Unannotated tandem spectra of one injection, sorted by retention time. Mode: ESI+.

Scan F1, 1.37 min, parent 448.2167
mz[244.129]=100|mz[155.081]=42|mz[127.086]=32|mz[147.074]=25|mz[331.159]=24|mz[226.120]=21|mz[245.134]=21|mz[157.097]=16|mz[300.167]=15|mz[352.196]=13

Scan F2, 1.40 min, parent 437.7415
mz[155.080]=100|mz[380.224]=49|mz[127.087]=36|mz[283.176]=35|mz[244.127]=32|mz[129.101]=26|mz[156.088]=21|mz[126.053]=19|mz[312.678]=17|mz[312.177]=17

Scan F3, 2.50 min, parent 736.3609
mz[736.359]=100|mz[214.131]=16|mz[561.910]=15|mz[135.004]=15|mz[585.795]=15|mz[572.139]=14|mz[599.793]=14|mz[622.590]=13|mz[561.236]=13|mz[714.873]=13

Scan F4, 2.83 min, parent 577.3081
mz[155.082]=100|mz[127.087]=44|mz[252.132]=33|mz[283.172]=30|mz[500.275]=25|mz[501.275]=23|mz[451.740]=22|mz[527.303]=21|mz[500.774]=20|mz[226.116]=20

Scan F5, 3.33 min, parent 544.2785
mz[188.070]=100|mz[205.095]=68|mz[189.075]=25|mz[206.092]=23|mz[367.687]=23|mz[159.093]=23|mz[544.278]=21|mz[226.118]=17|mz[186.100]=16|mz[115.083]=16

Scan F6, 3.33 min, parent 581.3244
mz[279.133]=100|mz[276.126]=29|mz[365.175]=25|mz[360.143]=23|mz[280.126]=22|mz[190.092]=21|mz[394.083]=21|mz[310.198]=20|mz[340.149]=19|mz[216.091]=19

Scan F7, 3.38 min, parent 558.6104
mz[188.071]=100|mz[205.097]=36|mz[183.148]=29|mz[367.193]=26|mz[189.075]=20|mz[146.058]=18|mz[415.232]=18|mz[226.117]=17|mz[544.783]=16|mz[544.280]=16

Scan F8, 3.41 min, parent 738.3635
mz[738.364]=100|mz[425.243]=43|mz[492.323]=16|mz[528.340]=16|mz[86.101]=14|mz[183.148]=14|mz[211.141]=14|mz[169.100]=14|mz[187.113]=13|mz[410.821]=12

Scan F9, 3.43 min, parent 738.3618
mz[738.363]=100|mz[524.308]=29|mz[310.211]=21|mz[621.311]=20|mz[436.265]=18|mz[425.236]=18|mz[129.932]=16|mz[528.334]=15|mz[667.324]=15|mz[387.235]=14

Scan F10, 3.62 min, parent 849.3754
mz[420.186]=100|mz[292.128]=61|mz[421.185]=49|mz[264.136]=48|mz[583.250]=43|mz[558.252]=37|mz[181.103]=30|mz[684.306]=26|mz[372.096]=25|mz[136.072]=25

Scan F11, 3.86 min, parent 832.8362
mz[229.153]=100|mz[230.156]=21|mz[495.743]=13|mz[152.191]=13|mz[358.121]=13|mz[171.080]=12|mz[248.086]=12|mz[754.207]=12|mz[631.272]=11|mz[273.179]=11

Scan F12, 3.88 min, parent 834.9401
mz[229.154]=100|mz[230.156]=42|mz[120.078]=19|mz[700.253]=17|mz[230.075]=16|mz[340.144]=16|mz[476.862]=16|mz[422.086]=15|mz[498.198]=15|mz[358.124]=15

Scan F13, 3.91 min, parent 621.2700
mz[136.076]=100|mz[133.061]=42|mz[231.062]=30|mz[249.155]=24|mz[137.078]=23|mz[230.077]=20|mz[411.151]=19|mz[393.131]=18|mz[535.262]=17|mz[383.707]=14

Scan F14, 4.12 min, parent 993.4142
mz[528.340]=100|mz[716.480]=21|mz[529.338]=19|mz[909.263]=18|mz[219.133]=17|mz[834.814]=17|mz[605.297]=17|mz[778.370]=16|mz[103.139]=15|mz[542.149]=15

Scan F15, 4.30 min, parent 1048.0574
mz[279.132]=100|mz[280.136]=31|mz[281.141]=21|mz[835.443]=20|mz[738.377]=18|mz[280.177]=16|mz[283.188]=16|mz[729.375]=16|mz[585.300]=16|mz[836.432]=16

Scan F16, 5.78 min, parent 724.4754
mz[437.193]=100|mz[438.195]=23|mz[439.195]=15|mz[310.270]=14|mz[240.129]=12|mz[633.931]=8|mz[468.662]=7|mz[140.068]=7|mz[100.952]=7|mz[120.081]=7

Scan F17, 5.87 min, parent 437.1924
mz[437.189]=100|mz[303.116]=10|mz[278.225]=8|mz[152.920]=7|mz[265.123]=7|mz[135.002]=7|mz[298.275]=6|mz[327.148]=6|mz[169.050]=6|mz[112.087]=5

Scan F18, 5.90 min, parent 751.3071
mz[437.189]=100|mz[251.782]=18|mz[307.016]=18|mz[438.198]=18|mz[327.001]=17|mz[273.705]=16|mz[467.170]=16|mz[468.254]=16|mz[184.074]=16|mz[279.035]=16

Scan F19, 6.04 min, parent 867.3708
mz[453.165]=100|mz[454.169]=34|mz[455.164]=22|mz[456.163]=11|mz[437.195]=9|mz[605.541]=5|mz[445.208]=4|mz[193.038]=4|mz[453.961]=4|mz[490.146]=4

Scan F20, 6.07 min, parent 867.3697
mz[453.167]=100|mz[454.169]=29|mz[455.168]=13|mz[455.217]=3|mz[437.191]=3|mz[453.040]=2|mz[75.008]=2|mz[513.105]=2|mz[415.410]=2|mz[356.069]=2

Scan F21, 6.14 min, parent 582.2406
mz[437.193]=100|mz[438.194]=69|mz[439.214]=17|mz[242.049]=14|mz[329.266]=14|mz[303.118]=14|mz[98.972]=13|mz[482.789]=13|mz[137.005]=12|mz[437.020]=12

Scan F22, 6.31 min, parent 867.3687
mz[453.163]=100|mz[454.165]=50|mz[437.190]=22|mz[457.175]=18|mz[455.152]=17|mz[298.813]=16|mz[135.004]=15|mz[312.302]=15|mz[422.012]=15|mz[451.307]=14

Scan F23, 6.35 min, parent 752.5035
mz[437.191]=100|mz[337.103]=56|mz[438.194]=21|mz[338.302]=15|mz[338.106]=11|mz[439.200]=8|mz[167.189]=7|mz[208.152]=7|mz[253.035]=6|mz[339.112]=6

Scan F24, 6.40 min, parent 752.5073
mz[437.192]=100|mz[337.104]=36|mz[438.200]=22|mz[338.303]=16|mz[439.199]=10|mz[95.090]=9|mz[361.269]=9|mz[259.105]=8|mz[281.912]=8|mz[589.245]=8

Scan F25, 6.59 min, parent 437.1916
mz[437.190]=100|mz[303.118]=28|mz[337.107]=15|mz[172.041]=14|mz[339.220]=14|mz[188.033]=13|mz[404.194]=13|mz[156.073]=12|mz[306.901]=11|mz[374.960]=11

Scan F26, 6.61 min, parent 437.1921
mz[437.196]=100|mz[435.182]=21|mz[134.015]=16|mz[259.118]=14|mz[267.108]=14|mz[227.158]=14|mz[266.141]=14|mz[419.178]=13|mz[134.073]=12|mz[126.873]=12

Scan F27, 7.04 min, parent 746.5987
mz[184.071]=100|mz[213.163]=12|mz[198.070]=11|mz[115.974]=11|mz[109.095]=10|mz[503.211]=10|mz[556.269]=9|mz[743.131]=9|mz[100.119]=9|mz[202.136]=9

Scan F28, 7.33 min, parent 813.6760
mz[184.073]=100|mz[185.074]=27|mz[207.998]=16|mz[264.266]=15|mz[141.105]=14|mz[295.007]=13|mz[260.945]=13|mz[119.085]=13|mz[288.941]=13|mz[196.066]=12

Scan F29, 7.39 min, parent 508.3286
mz[381.193]=100|mz[173.015]=57|mz[133.083]=50|mz[421.210]=49|mz[128.038]=43|mz[89.063]=43|mz[111.048]=43|mz[317.212]=42|mz[435.281]=40|mz[138.017]=39

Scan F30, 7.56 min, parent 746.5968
mz[184.073]=100|mz[603.540]=13|mz[604.530]=13|mz[184.112]=9|mz[410.755]=9|mz[176.991]=8|mz[554.807]=8|mz[361.264]=8|mz[186.077]=7|mz[207.072]=7

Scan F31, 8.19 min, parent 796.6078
mz[184.073]=100|mz[185.076]=25|mz[111.123]=15|mz[146.976]=11|mz[397.057]=11|mz[366.152]=11|mz[606.538]=11|mz[195.013]=11|mz[401.255]=10|mz[129.109]=10

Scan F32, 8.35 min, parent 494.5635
mz[494.563]=100|mz[322.341]=14|mz[167.045]=11|mz[243.277]=9|mz[251.041]=9|mz[211.137]=9|mz[151.010]=8|mz[133.082]=7|mz[307.093]=7|mz[140.148]=7

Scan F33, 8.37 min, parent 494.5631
mz[494.565]=100|mz[168.036]=19|mz[167.043]=11|mz[189.114]=10|mz[322.337]=9|mz[363.167]=8|mz[177.121]=8|mz[325.114]=7|mz[242.296]=7|mz[87.081]=7

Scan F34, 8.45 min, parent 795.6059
mz[184.072]=100|mz[735.524]=16|mz[679.405]=13|mz[795.607]=11|mz[140.070]=9|mz[793.504]=8|mz[243.213]=8|mz[203.169]=8|mz[271.002]=7|mz[149.132]=7

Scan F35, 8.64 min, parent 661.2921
mz[659.287]=100|mz[661.286]=20|mz[523.470]=9|mz[313.276]=8|mz[410.966]=8|mz[309.019]=7|mz[460.710]=7|mz[419.924]=7|mz[283.245]=7|mz[371.976]=7

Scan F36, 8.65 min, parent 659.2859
mz[659.290]=100|mz[582.239]=19|mz[526.188]=17|mz[639.311]=13|mz[95.919]=12|mz[583.256]=11|mz[127.086]=11|mz[233.036]=10|mz[640.320]=10|mz[283.905]=10

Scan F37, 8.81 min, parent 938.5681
mz[553.253]=100|mz[554.258]=51|mz[250.177]=22|mz[362.296]=15|mz[555.255]=12|mz[917.637]=10|mz[698.906]=9|mz[236.155]=9|mz[241.103]=9|mz[842.515]=9

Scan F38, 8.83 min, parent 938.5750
mz[553.253]=100|mz[554.258]=54|mz[221.173]=32|mz[250.176]=17|mz[807.572]=16|mz[236.161]=15|mz[94.117]=15|mz[818.615]=15|mz[408.306]=14|mz[553.331]=13

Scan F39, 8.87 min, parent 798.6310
mz[184.073]=100|mz[795.602]=11|mz[794.600]=10|mz[185.075]=10|mz[736.552]=10|mz[735.523]=9|mz[798.629]=7|mz[146.979]=6|mz[796.613]=6|mz[738.548]=6

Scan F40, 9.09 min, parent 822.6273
mz[184.073]=100|mz[185.076]=20|mz[124.999]=16|mz[822.634]=16|mz[377.270]=13|mz[327.224]=13|mz[761.577]=13|mz[589.428]=12|mz[226.948]=12|mz[573.480]=12

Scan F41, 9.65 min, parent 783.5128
mz[184.073]=100|mz[725.556]=30|mz[667.475]=19|mz[146.979]=19|mz[542.509]=15|mz[666.485]=13|mz[726.576]=13|mz[599.505]=11|mz[543.481]=10|mz[166.100]=10

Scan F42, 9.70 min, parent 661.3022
mz[643.290]=100|mz[644.297]=34|mz[177.091]=27|mz[621.323]=21|mz[565.250]=20|mz[645.306]=19|mz[89.064]=17|mz[509.179]=16|mz[311.909]=15|mz[336.163]=14

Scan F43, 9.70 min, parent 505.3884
mz[133.083]=100|mz[166.081]=40|mz[177.109]=38|mz[80.057]=34|mz[124.090]=34|mz[210.113]=32|mz[327.214]=32|mz[102.068]=32|mz[235.128]=31|mz[130.082]=30

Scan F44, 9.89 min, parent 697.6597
mz[360.323]=100|mz[361.325]=43|mz[184.073]=30|mz[339.289]=12|mz[437.874]=11|mz[185.071]=10|mz[284.290]=10|mz[186.108]=10|mz[328.769]=10|mz[220.966]=9

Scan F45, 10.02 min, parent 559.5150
mz[557.436]=100|mz[559.512]=42|mz[133.071]=12|mz[287.277]=12|mz[303.082]=11|mz[451.281]=10|mz[354.910]=10|mz[385.855]=10|mz[556.733]=10|mz[226.950]=10

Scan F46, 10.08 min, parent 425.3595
mz[425.358]=100|mz[184.890]=30|mz[180.988]=18|mz[273.277]=16|mz[176.061]=15|mz[161.130]=14|mz[87.978]=14|mz[287.122]=13|mz[227.254]=13|mz[145.064]=12

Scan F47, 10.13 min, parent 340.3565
mz[340.355]=100|mz[88.074]=17|mz[212.088]=15|mz[255.130]=14|mz[297.156]=13|mz[109.060]=13|mz[213.117]=12|mz[214.134]=11|mz[214.105]=11|mz[296.145]=11

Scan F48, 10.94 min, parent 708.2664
mz[667.236]=100|mz[668.238]=47|mz[669.236]=46|mz[184.074]=25|mz[685.253]=16|mz[433.119]=16|mz[495.273]=15|mz[704.467]=15|mz[664.454]=15|mz[299.031]=15

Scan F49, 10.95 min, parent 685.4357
mz[685.437]=100|mz[344.895]=18|mz[260.965]=17|mz[87.982]=16|mz[407.934]=16|mz[461.000]=14|mz[547.757]=14|mz[189.101]=14|mz[216.926]=14|mz[103.906]=14

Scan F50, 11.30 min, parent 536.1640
mz[299.062]=100|mz[167.053]=48|mz[300.065]=35|mz[149.044]=28|mz[282.279]=25|mz[344.976]=21|mz[359.029]=20|mz[301.058]=20|mz[417.036]=19|mz[256.260]=18

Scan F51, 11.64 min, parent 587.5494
mz[587.549]=100|mz[158.963]=29|mz[226.949]=15|mz[171.083]=11|mz[236.958]=10|mz[218.927]=10|mz[248.951]=10|mz[549.698]=9|mz[349.922]=9|mz[431.078]=9

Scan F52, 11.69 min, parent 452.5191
mz[452.518]=100|mz[200.202]=14|mz[135.009]=13|mz[226.269]=13|mz[433.260]=12|mz[108.039]=12|mz[293.303]=12|mz[134.018]=12|mz[214.245]=10|mz[169.032]=10

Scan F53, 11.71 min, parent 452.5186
mz[452.517]=100|mz[85.075]=13|mz[450.445]=11|mz[82.941]=11|mz[105.070]=10|mz[166.801]=10|mz[191.016]=10|mz[246.904]=10|mz[120.982]=10|mz[182.164]=9

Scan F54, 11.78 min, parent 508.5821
mz[508.584]=100|mz[254.287]=27|mz[505.525]=17|mz[359.187]=14|mz[371.156]=14|mz[130.048]=14|mz[402.232]=14|mz[492.597]=14|mz[394.219]=13|mz[90.981]=13

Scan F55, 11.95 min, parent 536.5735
mz[536.572]=100|mz[282.277]=61|mz[284.294]=19|mz[283.281]=15|mz[281.297]=12|mz[509.167]=7|mz[459.118]=6|mz[254.279]=6|mz[139.107]=6|mz[252.990]=5

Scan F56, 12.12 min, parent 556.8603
mz[216.917]=100|mz[230.988]=63|mz[514.218]=55|mz[106.083]=53|mz[158.962]=53|mz[226.949]=52|mz[508.272]=52|mz[252.966]=49|mz[190.020]=48|mz[243.920]=48

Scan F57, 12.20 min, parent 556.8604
mz[226.953]=100|mz[80.953]=64|mz[90.984]=60|mz[247.026]=56|mz[193.983]=49|mz[300.297]=49|mz[162.047]=48|mz[162.993]=48|mz[299.313]=46|mz[533.217]=46

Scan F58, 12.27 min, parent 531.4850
mz[531.488]=100|mz[158.964]=27|mz[529.551]=21|mz[299.309]=20|mz[90.976]=19|mz[135.003]=18|mz[108.967]=16|mz[162.047]=16|mz[284.261]=15|mz[152.116]=14

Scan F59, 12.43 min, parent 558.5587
mz[558.558]=100|mz[216.924]=71|mz[218.919]=28|mz[158.967]=27|mz[226.949]=27|mz[280.975]=21|mz[340.992]=21|mz[227.970]=20|mz[326.312]=19|mz[147.018]=18

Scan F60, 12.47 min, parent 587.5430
mz[587.548]=100|mz[90.978]=20|mz[216.921]=17|mz[233.023]=15|mz[268.035]=15|mz[222.977]=14|mz[218.929]=13|mz[80.948]=13|mz[506.981]=13|mz[135.004]=13

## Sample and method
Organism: Homo sapiens
MS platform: maXis
Sample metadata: method: C18 reversed-phase, positive ESI, maXis qTOF; material: sputum
Title: Cross Sectional CF Sputum Samples
Keywords: cystic fibrosis, sputum
